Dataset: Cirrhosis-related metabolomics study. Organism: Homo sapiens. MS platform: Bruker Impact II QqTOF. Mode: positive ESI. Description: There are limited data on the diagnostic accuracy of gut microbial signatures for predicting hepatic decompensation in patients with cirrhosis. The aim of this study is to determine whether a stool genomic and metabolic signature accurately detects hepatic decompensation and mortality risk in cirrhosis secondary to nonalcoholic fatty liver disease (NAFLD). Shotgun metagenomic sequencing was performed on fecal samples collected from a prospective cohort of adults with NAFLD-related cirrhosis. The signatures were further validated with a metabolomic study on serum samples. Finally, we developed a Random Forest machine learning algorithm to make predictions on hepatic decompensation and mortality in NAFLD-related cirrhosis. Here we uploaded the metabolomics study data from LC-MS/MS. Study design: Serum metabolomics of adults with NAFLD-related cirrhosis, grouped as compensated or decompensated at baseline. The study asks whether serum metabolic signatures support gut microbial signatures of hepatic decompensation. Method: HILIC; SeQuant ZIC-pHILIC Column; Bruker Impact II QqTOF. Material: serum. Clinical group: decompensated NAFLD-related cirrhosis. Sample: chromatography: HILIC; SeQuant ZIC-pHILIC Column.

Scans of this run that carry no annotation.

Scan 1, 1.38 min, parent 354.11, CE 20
INTENSE [> 25 %] at m/z 189.06 274.15 354.11.

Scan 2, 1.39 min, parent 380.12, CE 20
INTENSE [> 25 %] at m/z 112.08 126.03 380.12.

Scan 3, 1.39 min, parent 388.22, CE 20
INTENSE [> 25 %] at m/z 126.03.

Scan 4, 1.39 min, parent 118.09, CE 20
INTENSE [> 25 %] at m/z 72.08.

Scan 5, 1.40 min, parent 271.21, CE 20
INTENSE [> 25 %] at m/z 253.20.

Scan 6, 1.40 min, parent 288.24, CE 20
INTENSE [> 25 %] at m/z 203.08 213.17 253.20 271.21.

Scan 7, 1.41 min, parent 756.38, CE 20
INTENSE [> 25 %] at m/z 271.21 288.24 290.25 388.22.
MODERATE [5–25 %] at m/z 272.21 273.23 289.24.

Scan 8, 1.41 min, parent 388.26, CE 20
INTENSE [> 25 %] at m/z 126.03.

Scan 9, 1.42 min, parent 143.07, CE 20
INTENSE [> 25 %] at m/z 98.10.

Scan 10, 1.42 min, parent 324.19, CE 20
INTENSE [> 25 %] at m/z 126.03.

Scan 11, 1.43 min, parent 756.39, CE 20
INTENSE [> 25 %] at m/z 271.21 288.24 290.26 388.22.
MODERATE [5–25 %] at m/z 273.23 289.24.

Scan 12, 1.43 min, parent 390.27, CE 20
INTENSE [> 25 %] at m/z 126.03.

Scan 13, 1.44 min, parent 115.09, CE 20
INTENSE [> 25 %] at m/z 70.07 72.08.

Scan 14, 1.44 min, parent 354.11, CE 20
INTENSE [> 25 %] at m/z 189.06 274.15 354.11.

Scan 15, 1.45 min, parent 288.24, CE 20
INTENSE [> 25 %] at m/z 253.20 271.21 288.17.

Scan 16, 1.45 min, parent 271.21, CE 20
INTENSE [> 25 %] at m/z 253.20.

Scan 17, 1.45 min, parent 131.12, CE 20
INTENSE [> 25 %] at m/z 86.10.

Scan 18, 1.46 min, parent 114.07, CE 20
INTENSE [> 25 %] at m/z 70.07 114.07.

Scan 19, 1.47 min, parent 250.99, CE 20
INTENSE [> 25 %] at m/z 223.98 241.99.

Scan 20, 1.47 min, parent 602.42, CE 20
INTENSE [> 25 %] at m/z 602.42.

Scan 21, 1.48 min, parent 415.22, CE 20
INTENSE [> 25 %] at m/z 119.09.

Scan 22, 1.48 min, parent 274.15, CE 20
INTENSE [> 25 %] at m/z 274.15.

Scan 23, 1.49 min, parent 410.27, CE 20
INTENSE [> 25 %] at m/z 155.02 393.25.

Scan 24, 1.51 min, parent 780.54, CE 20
INTENSE [> 25 %] at m/z 520.52 682.57.

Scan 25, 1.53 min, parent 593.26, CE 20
INTENSE [> 25 %] at m/z 206.05 223.08.

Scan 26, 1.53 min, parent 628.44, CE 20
INTENSE [> 25 %] at m/z 628.39.

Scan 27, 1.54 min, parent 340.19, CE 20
INTENSE [> 25 %] at m/z 126.03.

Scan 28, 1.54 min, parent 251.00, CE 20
INTENSE [> 25 %] at m/z 223.98.

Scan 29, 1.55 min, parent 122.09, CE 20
INTENSE [> 25 %] at m/z 122.10.

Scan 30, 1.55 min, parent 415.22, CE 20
INTENSE [> 25 %] at m/z 119.09.

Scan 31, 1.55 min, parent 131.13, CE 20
INTENSE [> 25 %] at m/z 86.10.

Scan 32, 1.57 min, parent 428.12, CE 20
INTENSE [> 25 %] at m/z 206.05 223.08.
MODERATE [5–25 %] at m/z 207.06.
FAINT [≤ 5 %] at m/z 208.05.

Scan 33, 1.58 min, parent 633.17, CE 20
INTENSE [> 25 %] at m/z 206.05 223.08.
MODERATE [5–25 %] at m/z 207.06 224.08 225.08 411.10 428.12.

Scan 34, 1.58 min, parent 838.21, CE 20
INTENSE [> 25 %] at m/z 223.08 428.12.
MODERATE [5–25 %] at m/z 206.05 224.08 225.08 411.10 429.13 430.12 633.17.
FAINT [≤ 5 %] at m/z 634.17 635.17.

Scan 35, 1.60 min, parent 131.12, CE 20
INTENSE [> 25 %] at m/z 86.10.

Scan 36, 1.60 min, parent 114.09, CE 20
INTENSE [> 25 %] at m/z 114.07.

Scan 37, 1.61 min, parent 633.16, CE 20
INTENSE [> 25 %] at m/z 206.05 223.08.
MODERATE [5–25 %] at m/z 224.08 411.10 428.13.
FAINT [≤ 5 %] at m/z 207.06 225.08 429.13.

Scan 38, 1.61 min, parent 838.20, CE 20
INTENSE [> 25 %] at m/z 223.08 428.12.
MODERATE [5–25 %] at m/z 206.05 224.08 411.10 429.12 430.13 633.17.
FAINT [≤ 5 %] at m/z 225.08 412.10 616.14 634.17.

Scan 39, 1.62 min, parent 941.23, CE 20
INTENSE [> 25 %] at m/z 206.05 223.08 428.12 633.17.
MODERATE [5–25 %] at m/z 411.10 429.12 430.12 633.67 634.17 635.17.

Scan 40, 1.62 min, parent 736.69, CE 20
INTENSE [> 25 %] at m/z 206.05 223.08 428.12.

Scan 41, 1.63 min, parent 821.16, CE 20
INTENSE [> 25 %] at m/z 223.08.

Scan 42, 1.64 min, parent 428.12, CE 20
INTENSE [> 25 %] at m/z 206.05 223.08.
MODERATE [5–25 %] at m/z 207.06 224.08.
FAINT [≤ 5 %] at m/z 208.05.

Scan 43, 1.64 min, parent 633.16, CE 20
INTENSE [> 25 %] at m/z 206.05 223.08.
MODERATE [5–25 %] at m/z 224.08 411.10 428.12.
FAINT [≤ 5 %] at m/z 207.06 225.08.

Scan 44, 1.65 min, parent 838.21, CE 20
INTENSE [> 25 %] at m/z 223.08 428.12.
MODERATE [5–25 %] at m/z 206.05 224.08 411.10 429.13 430.12 633.17.
FAINT [≤ 5 %] at m/z 225.08 412.10 413.10 616.14 634.17.

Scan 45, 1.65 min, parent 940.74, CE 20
INTENSE [> 25 %] at m/z 223.08 428.12 633.17.
MODERATE [5–25 %] at m/z 206.05 224.08 411.10 429.13 430.13 616.15 633.66 634.17 635.17 838.20.

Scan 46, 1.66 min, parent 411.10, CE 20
INTENSE [> 25 %] at m/z 206.05.

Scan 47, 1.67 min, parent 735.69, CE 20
INTENSE [> 25 %] at m/z 206.05 223.08 428.12.

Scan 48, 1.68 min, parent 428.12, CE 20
INTENSE [> 25 %] at m/z 206.05 223.08.
MODERATE [5–25 %] at m/z 207.06.
FAINT [≤ 5 %] at m/z 208.05 224.08.

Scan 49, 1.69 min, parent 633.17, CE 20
INTENSE [> 25 %] at m/z 206.05 223.08.
MODERATE [5–25 %] at m/z 224.08 411.10 428.12.
FAINT [≤ 5 %] at m/z 207.06 225.08 429.12.

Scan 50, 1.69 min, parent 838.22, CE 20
INTENSE [> 25 %] at m/z 223.08 428.12.
MODERATE [5–25 %] at m/z 206.05 224.08 225.08 411.10 429.13 430.12 633.17 634.17.
FAINT [≤ 5 %] at m/z 412.10 616.14 635.17.

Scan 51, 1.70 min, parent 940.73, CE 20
INTENSE [> 25 %] at m/z 206.05 223.08 411.10 428.12 633.17.
MODERATE [5–25 %] at m/z 224.09 429.13 430.12 616.14 633.67 634.17 635.17 838.21.
